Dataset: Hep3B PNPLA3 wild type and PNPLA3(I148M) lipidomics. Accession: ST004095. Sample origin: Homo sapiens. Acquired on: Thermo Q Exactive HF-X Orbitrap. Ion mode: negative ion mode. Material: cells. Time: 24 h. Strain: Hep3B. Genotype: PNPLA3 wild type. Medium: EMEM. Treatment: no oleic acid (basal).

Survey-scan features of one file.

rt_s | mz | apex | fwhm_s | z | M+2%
732 | 736.5847 | 8.3e4 | 16 | - | -
732 | 482.3353 | 6.4e4 | 19 | - | -
733 | 638.4978 | 7.5e4 | 5 | - | -
733 | 877.5739 | 7.0e4 | 10 | - | -
733 | 738.5850 | 6.0e4 | 12 | - | -
733 | 271.2278 | 5.1e4 | 16 | - | -
734 | 439.4154 | 1.9e5 | 62 | - | -
734 | 453.4311 | 1.6e5 | 31 | - | -
734 | 763.6024 | 1.3e5 | 15 | - | -
734 | 719.5861 | 7.8e4 | 22 | 1 | -
734 | 468.4500 | 5.8e4 | 14 | - | -
734 | 725.5136 | 5.1e4 | 7 | - | -
734 | 1558.1050 | 5.0e4 | 7 | - | -
734 | 211.0970 | 4.7e4 | 12 | - | -
734 | 304.9138 | 4.6e4 | 14 | - | -
734 | 850.5074 | 3.7e4 | 8 | - | -
735 | 800.5455 | 2.8e5 | 20 | - | -
735 | 930.6229 | 1.3e5 | 14 | 1 | -
735 | 896.4987 | 1.3e5 | 12 | 1 | -
735 | 811.5752 | 1.1e5 | 38 | - | -
735 | 484.9997 | 9.7e4 | 17 | - | -
735 | 715.6122 | 7.7e4 | 29 | - | -
735 | 964.4865 | 6.3e4 | 12 | 1 | -
735 | 727.5995 | 5.0e4 | 13 | - | -
736 | 777.6346 | 2.3e5 | 18 | - | -
736 | 880.5324 | 1.7e5 | 10 | 1 | -
736 | 226.9780 | 1.4e5 | 12 | - | -
736 | 249.9778 | 1.2e5 | 37 | - | -
736 | 970.5005 | 7.9e4 | 7 | - | -
736 | 952.5499 | 6.5e4 | 14 | - | -
736 | 859.5900 | 6.0e4 | 17 | - | -
736 | 407.1686 | 6.0e4 | 8 | - | -
736 | 207.0881 | 5.4e4 | 15 | - | -
737 | 902.5149 | 1.8e5 | 12 | 1 | -
737 | 299.9189 | 1.3e5 | 15 | - | -
737 | 203.0596 | 6.6e4 | 19 | - | -
737 | 310.9308 | 4.8e4 | 10 | - | -
737 | 1038.4887 | 4.5e4 | 5 | - | -
737 | 1584.1165 | 4.2e4 | 4 | - | -
737 | 825.6339 | 2.3e5 | 12 | - | -
737 | 329.0324 | 7.6e4 | 19 | - | -
737 | 509.4936 | 6.2e4 | 25 | - | -
737 | 716.6142 | 3.7e4 | 11 | - | -
738 | 244.9851 | 1.2e5 | 56 | - | -
738 | 926.5337 | 6.3e4 | 15 | - | -
738 | 486.9965 | 4.4e4 | 10 | - | -
739 | 300.0963 | 7.6e4 | 23 | - | -
739 | 294.9821 | 4.1e4 | 5 | - | -
739 | 242.1758 | 4.1e4 | 11 | - | -
739 | 661.4812 | 4.1e4 | 10 | - | -
739 | 1596.1161 | 3.7e4 | 10 | - | -
740 | 242.9432 | 1.9e5 | 29 | - | -
740 | 910.5780 | 9.0e4 | 12 | - | -
740 | 990.5658 | 7.2e4 | 11 | - | -
740 | 271.0158 | 5.5e4 | 10 | - | -
741 | 765.5509 | 8.9e4 | 6 | - | -
742 | 812.5810 | 3.5e5 | 8 | - | -
742 | 799.5500 | 1.7e5 | 7 | - | -
742 | 1064.6552 | 6.1e4 | 6 | 1 | -
742 | 1026.5212 | 4.8e4 | 7 | - | -
743 | 898.5698 | 8.5e4 | 8 | - | -
743 | 690.5074 | 8.5e4 | 5 | - | -
743 | 958.5343 | 6.9e4 | 5 | 1 | -
743 | 666.5102 | 4.6e4 | 6 | - | -
743 | 821.6670 | 4.1e4 | 9 | - | -
743 | 215.1284 | 3.9e4 | 14 | - | -
744 | 212.9787 | 2.7e5 | 61 | - | -
744 | 922.5784 | 2.7e5 | 13 | 1 | -
744 | 762.5659 | 1.7e5 | 13 | - | -
744 | 964.5505 | 1.1e5 | 10 | 1 | -
744 | 991.5689 | 3.8e4 | 6 | - | -
745 | 972.5946 | 8.4e4 | 5 | - | -
745 | 860.5452 | 7.3e4 | 14 | - | -
745 | 905.5597 | 6.5e4 | 3 | - | -
745 | 482.4658 | 6.4e4 | 10 | - | -
745 | 527.4667 | 6.9e4 | 25 | - | -
746 | 914.5352 | 1.9e5 | 4 | - | -
746 | 214.1345 | 1.4e5 | 64 | - | -
746 | 713.5119 | 1.2e5 | 11 | - | -
747 | 1509.1555 | 3.1e5 | 4 | 1 | -
747 | 562.5197 | 1.7e5 | 4 | - | -
747 | 801.6139 | 1.6e5 | 6 | - | -
747 | 483.4414 | 1.1e5 | 42 | - | -
747 | 511.4722 | 7.5e4 | 5 | - | -
748 | 1500.0984 | 2.7e5 | 9 | 1 | -
748 | 1612.1500 | 2.3e5 | 4 | 1 | -
748 | 1562.1339 | 1.9e5 | 4 | - | -
749 | 908.5187 | 3.2e5 | 5 | - | -
749 | 1638.1648 | 3.0e5 | 10 | 1 | 93
749 | 1535.1716 | 2.8e5 | 9 | - | -
749 | 1607.1275 | 2.8e5 | 4 | - | -
751 | 772.2686 | 3.0e5 | 4 | - | -
751 | 784.9277 | 3.0e5 | 6 | - | -
753 | 918.5545 | 3.3e5 | 16 | - | -
754 | 935.5376 | 3.3e5 | 22 | - | -
754 | 809.5921 | 3.0e5 | 16 | - | -
754 | 940.5499 | 2.8e5 | 25 | - | -
754 | 302.8313 | 2.6e5 | 20 | - | -
754 | 744.5200 | 2.5e5 | 6 | - | -
755 | 806.4944 | 3.2e5 | 14 | - | -
